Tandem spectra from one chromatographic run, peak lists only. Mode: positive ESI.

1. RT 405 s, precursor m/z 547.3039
m/z 102.062 (I=67), m/z 115.069 (I=7), m/z 124.074 (I=48), m/z 131.063 (I=8), m/z 133.079 (I=100), m/z 134.081 (I=9), m/z 144.069 (I=9), m/z 146.086 (I=24), m/z 152.050 (I=6), m/z 155.089 (I=12), m/z 166.080 (I=7), m/z 168.097 (I=11), m/z 177.102 (I=55), m/z 221.128 (I=9)

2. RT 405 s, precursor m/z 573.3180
m/z 102.062 (I=70), m/z 124.074 (I=55), m/z 131.058 (I=10), m/z 133.079 (I=100), m/z 144.069 (I=21), m/z 146.086 (I=45), m/z 155.091 (I=20), m/z 166.081 (I=12), m/z 168.097 (I=15), m/z 174.062 (I=10), m/z 175.086 (I=10), m/z 177.102 (I=61), m/z 221.124 (I=14), m/z 569.286 (I=10)

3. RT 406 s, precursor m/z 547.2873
m/z 102.059 (I=63), m/z 124.070 (I=39), m/z 131.056 (I=8), m/z 133.074 (I=100), m/z 134.078 (I=9), m/z 137.052 (I=9), m/z 144.065 (I=11), m/z 146.081 (I=34), m/z 155.086 (I=20), m/z 166.075 (I=7), m/z 168.092 (I=10), m/z 174.058 (I=7), m/z 177.097 (I=53), m/z 221.120 (I=12)

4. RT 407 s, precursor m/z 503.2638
m/z 102.059 (I=67), m/z 124.070 (I=32), m/z 131.074 (I=17), m/z 133.074 (I=100), m/z 137.051 (I=18), m/z 139.038 (I=16), m/z 146.080 (I=21), m/z 147.027 (I=22), m/z 155.087 (I=25), m/z 166.076 (I=22), m/z 174.060 (I=27), m/z 177.097 (I=68), m/z 196.068 (I=32), m/z 221.121 (I=28)

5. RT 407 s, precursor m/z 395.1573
m/z 107.039 (I=29), m/z 134.048 (I=6), m/z 152.055 (I=11), m/z 188.085 (I=5), m/z 229.110 (I=74), m/z 230.113 (I=9), m/z 243.123 (I=6), m/z 261.132 (I=5), m/z 271.117 (I=10), m/z 272.099 (I=8), m/z 273.095 (I=5), m/z 289.125 (I=100), m/z 290.130 (I=21), m/z 395.155 (I=5)

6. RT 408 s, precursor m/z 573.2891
m/z 102.058 (I=54), m/z 124.067 (I=48), m/z 133.072 (I=100), m/z 134.076 (I=7), m/z 144.061 (I=10), m/z 146.079 (I=23), m/z 155.084 (I=10), m/z 166.074 (I=9), m/z 168.088 (I=7), m/z 177.094 (I=54), m/z 178.097 (I=6), m/z 190.099 (I=7), m/z 196.067 (I=6), m/z 221.114 (I=10)

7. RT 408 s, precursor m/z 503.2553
m/z 102.057 (I=56), m/z 124.068 (I=49), m/z 131.046 (I=21), m/z 133.072 (I=100), m/z 137.052 (I=16), m/z 138.018 (I=17), m/z 144.066 (I=23), m/z 146.078 (I=28), m/z 147.020 (I=26), m/z 152.043 (I=20), m/z 155.081 (I=20), m/z 174.055 (I=20), m/z 175.076 (I=17), m/z 177.094 (I=49)

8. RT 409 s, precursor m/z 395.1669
m/z 107.041 (I=41), m/z 110.049 (I=7), m/z 152.057 (I=9), m/z 174.076 (I=7), m/z 188.092 (I=7), m/z 229.115 (I=78), m/z 230.119 (I=9), m/z 261.140 (I=7), m/z 271.122 (I=11), m/z 272.109 (I=12), m/z 289.132 (I=100), m/z 290.138 (I=15), m/z 291.138 (I=6), m/z 395.166 (I=9)

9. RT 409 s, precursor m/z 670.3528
m/z 102.060 (I=57), m/z 124.071 (I=40), m/z 133.075 (I=100), m/z 144.065 (I=17), m/z 146.083 (I=30), m/z 155.086 (I=15), m/z 166.077 (I=17), m/z 168.093 (I=9), m/z 175.081 (I=7), m/z 177.098 (I=60), m/z 188.087 (I=8), m/z 199.108 (I=10), m/z 221.120 (I=15), m/z 437.201 (I=7)

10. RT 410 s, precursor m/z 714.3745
m/z 102.060 (I=29), m/z 124.070 (I=33), m/z 133.076 (I=100), m/z 144.066 (I=31), m/z 146.082 (I=29), m/z 155.088 (I=14), m/z 166.077 (I=44), m/z 168.092 (I=15), m/z 177.097 (I=78), m/z 188.087 (I=23), m/z 210.098 (I=11), m/z 221.118 (I=22), m/z 232.112 (I=15), m/z 254.121 (I=12)

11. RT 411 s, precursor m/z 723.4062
m/z 102.064 (I=31), m/z 124.075 (I=29), m/z 133.080 (I=100), m/z 144.070 (I=28), m/z 146.088 (I=28), m/z 155.092 (I=21), m/z 166.083 (I=32), m/z 168.098 (I=14), m/z 177.104 (I=62), m/z 188.093 (I=31), m/z 199.117 (I=11), m/z 210.107 (I=11), m/z 221.128 (I=17), m/z 232.119 (I=11)

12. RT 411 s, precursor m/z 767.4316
m/z 102.064 (I=49), m/z 117.087 (I=13), m/z 124.075 (I=45), m/z 133.080 (I=100), m/z 144.070 (I=52), m/z 146.087 (I=35), m/z 166.084 (I=31), m/z 168.099 (I=14), m/z 175.083 (I=15), m/z 177.104 (I=63), m/z 188.094 (I=32), m/z 210.105 (I=14), m/z 221.128 (I=21), m/z 232.119 (I=15)

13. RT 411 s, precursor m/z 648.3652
m/z 102.063 (I=53), m/z 124.075 (I=47), m/z 133.080 (I=100), m/z 144.070 (I=25), m/z 146.087 (I=42), m/z 155.093 (I=13), m/z 166.082 (I=22), m/z 168.100 (I=18), m/z 175.085 (I=10), m/z 177.104 (I=68), m/z 188.096 (I=21), m/z 199.116 (I=10), m/z 221.126 (I=11), m/z 524.132 (I=11)

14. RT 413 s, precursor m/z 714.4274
m/z 102.067 (I=48), m/z 117.090 (I=16), m/z 124.080 (I=37), m/z 133.085 (I=100), m/z 137.062 (I=10), m/z 144.076 (I=40), m/z 146.094 (I=20), m/z 155.098 (I=15), m/z 166.088 (I=30), m/z 168.105 (I=14), m/z 177.111 (I=71), m/z 180.097 (I=11), m/z 188.103 (I=21), m/z 221.137 (I=16)

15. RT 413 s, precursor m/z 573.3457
m/z 102.068 (I=62), m/z 117.089 (I=9), m/z 124.080 (I=52), m/z 133.085 (I=100), m/z 134.091 (I=14), m/z 137.061 (I=8), m/z 144.075 (I=29), m/z 146.093 (I=23), m/z 155.098 (I=16), m/z 159.099 (I=9), m/z 166.088 (I=10), m/z 168.104 (I=12), m/z 177.111 (I=41), m/z 221.137 (I=16)

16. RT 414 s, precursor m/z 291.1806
m/z 95.092 (I=7), m/z 109.074 (I=13), m/z 110.072 (I=7), m/z 115.070 (I=8), m/z 131.095 (I=9), m/z 134.102 (I=10), m/z 137.064 (I=22), m/z 156.028 (I=8), m/z 161.136 (I=7), m/z 166.092 (I=100), m/z 167.100 (I=9), m/z 168.106 (I=9), m/z 221.115 (I=14), m/z 251.197 (I=9)

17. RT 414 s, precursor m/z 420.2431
m/z 130.070 (I=16), m/z 166.092 (I=29), m/z 167.095 (I=4), m/z 180.108 (I=10), m/z 181.110 (I=2), m/z 258.041 (I=3), m/z 277.143 (I=3), m/z 280.131 (I=3), m/z 286.037 (I=10), m/z 295.155 (I=100), m/z 296.158 (I=22), m/z 297.159 (I=2)

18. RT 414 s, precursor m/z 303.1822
m/z 91.057 (I=23), m/z 96.086 (I=19), m/z 124.080 (I=31), m/z 126.099 (I=18), m/z 135.106 (I=12), m/z 138.097 (I=13), m/z 142.076 (I=19), m/z 149.103 (I=47), m/z 150.109 (I=13), m/z 157.109 (I=14), m/z 170.078 (I=18), m/z 176.197 (I=15), m/z 180.108 (I=100), m/z 181.113 (I=14)

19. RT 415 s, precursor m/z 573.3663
m/z 102.071 (I=42), m/z 124.085 (I=39), m/z 131.070 (I=9), m/z 133.090 (I=100), m/z 137.064 (I=8), m/z 138.037 (I=10), m/z 144.083 (I=16), m/z 146.099 (I=22), m/z 152.065 (I=14), m/z 155.104 (I=15), m/z 166.095 (I=18), m/z 168.111 (I=8), m/z 177.118 (I=54), m/z 188.108 (I=11)

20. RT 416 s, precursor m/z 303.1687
m/z 109.052 (I=10), m/z 120.082 (I=19), m/z 121.087 (I=14), m/z 124.074 (I=13), m/z 134.099 (I=15), m/z 138.090 (I=17), m/z 145.097 (I=11), m/z 149.092 (I=12), m/z 150.101 (I=10), m/z 162.090 (I=21), m/z 163.147 (I=11), m/z 180.099 (I=100), m/z 243.142 (I=14), m/z 299.066 (I=10)

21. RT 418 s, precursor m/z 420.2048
m/z 130.058 (I=17), m/z 164.061 (I=3), m/z 166.077 (I=29), m/z 167.080 (I=3), m/z 180.091 (I=12), m/z 235.110 (I=2), m/z 277.120 (I=2), m/z 280.104 (I=5), m/z 295.128 (I=100), m/z 296.130 (I=20), m/z 297.133 (I=3)

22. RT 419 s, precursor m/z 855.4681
m/z 102.064 (I=36), m/z 124.073 (I=50), m/z 133.078 (I=100), m/z 144.068 (I=58), m/z 146.087 (I=29), m/z 166.079 (I=28), m/z 168.094 (I=35), m/z 177.103 (I=95), m/z 188.091 (I=21), m/z 221.107 (I=25), m/z 221.127 (I=52), m/z 232.114 (I=24), m/z 254.128 (I=27), m/z 331.152 (I=24)

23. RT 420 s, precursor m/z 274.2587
m/z 102.086 (I=5), m/z 105.066 (I=2), m/z 106.079 (I=7), m/z 107.078 (I=2), m/z 134.098 (I=2), m/z 150.091 (I=2), m/z 202.024 (I=2), m/z 212.226 (I=2), m/z 230.235 (I=6), m/z 256.250 (I=22), m/z 257.256 (I=3), m/z 258.260 (I=2), m/z 270.886 (I=2), m/z 274.259 (I=100)

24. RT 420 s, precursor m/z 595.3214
m/z 102.063 (I=42), m/z 124.074 (I=25), m/z 133.079 (I=63), m/z 144.069 (I=12), m/z 146.085 (I=17), m/z 155.091 (I=11), m/z 166.082 (I=10), m/z 177.103 (I=26), m/z 180.092 (I=100), m/z 181.096 (I=10), m/z 221.124 (I=10), m/z 303.153 (I=36), m/z 345.161 (I=10), m/z 470.241 (I=15)

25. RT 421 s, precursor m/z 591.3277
m/z 102.062 (I=64), m/z 124.073 (I=54), m/z 133.079 (I=100), m/z 137.056 (I=11), m/z 144.070 (I=23), m/z 146.086 (I=41), m/z 155.088 (I=18), m/z 166.081 (I=22), m/z 177.103 (I=67), m/z 180.092 (I=44), m/z 221.124 (I=16), m/z 303.156 (I=20), m/z 470.240 (I=16), m/z 525.257 (I=10)

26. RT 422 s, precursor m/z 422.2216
m/z 108.075 (I=7), m/z 126.084 (I=2), m/z 130.058 (I=100), m/z 131.061 (I=9), m/z 150.084 (I=4), m/z 168.093 (I=42), m/z 169.096 (I=4), m/z 180.092 (I=25), m/z 181.096 (I=3), m/z 275.161 (I=3), m/z 293.171 (I=10), m/z 295.128 (I=3)

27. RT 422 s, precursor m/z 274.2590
m/z 102.086 (I=6), m/z 106.080 (I=11), m/z 107.066 (I=3), m/z 140.014 (I=3), m/z 155.043 (I=3), m/z 169.091 (I=3), m/z 169.207 (I=3), m/z 170.954 (I=3), m/z 175.941 (I=3), m/z 209.120 (I=3), m/z 230.235 (I=4), m/z 256.247 (I=19), m/z 257.253 (I=4), m/z 274.259 (I=100)

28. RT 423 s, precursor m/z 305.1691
m/z 117.015 (I=7), m/z 120.074 (I=10), m/z 121.082 (I=15), m/z 138.082 (I=19), m/z 149.088 (I=9), m/z 157.061 (I=7), m/z 162.085 (I=19), m/z 178.049 (I=7), m/z 180.093 (I=100), m/z 181.094 (I=10), m/z 188.071 (I=7), m/z 214.087 (I=7), m/z 216.882 (I=7), m/z 303.149 (I=8)

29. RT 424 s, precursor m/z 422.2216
m/z 108.076 (I=4), m/z 126.085 (I=3), m/z 130.058 (I=100), m/z 131.061 (I=12), m/z 150.083 (I=5), m/z 166.079 (I=3), m/z 168.093 (I=38), m/z 169.095 (I=3), m/z 180.092 (I=27), m/z 181.094 (I=5), m/z 275.160 (I=5), m/z 293.170 (I=10), m/z 295.127 (I=9)

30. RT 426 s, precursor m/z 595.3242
m/z 102.063 (I=43), m/z 124.075 (I=33), m/z 133.080 (I=100), m/z 144.071 (I=16), m/z 146.088 (I=27), m/z 166.082 (I=15), m/z 168.099 (I=17), m/z 177.104 (I=34), m/z 180.094 (I=84), m/z 181.098 (I=17), m/z 303.158 (I=21), m/z 345.165 (I=19), m/z 470.245 (I=26), m/z 595.324 (I=17)

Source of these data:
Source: Homo sapiens
Mass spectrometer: maXis
Study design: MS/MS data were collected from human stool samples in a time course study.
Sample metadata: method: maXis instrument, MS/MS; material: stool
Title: Human Stool Study from Human Stool
Accession: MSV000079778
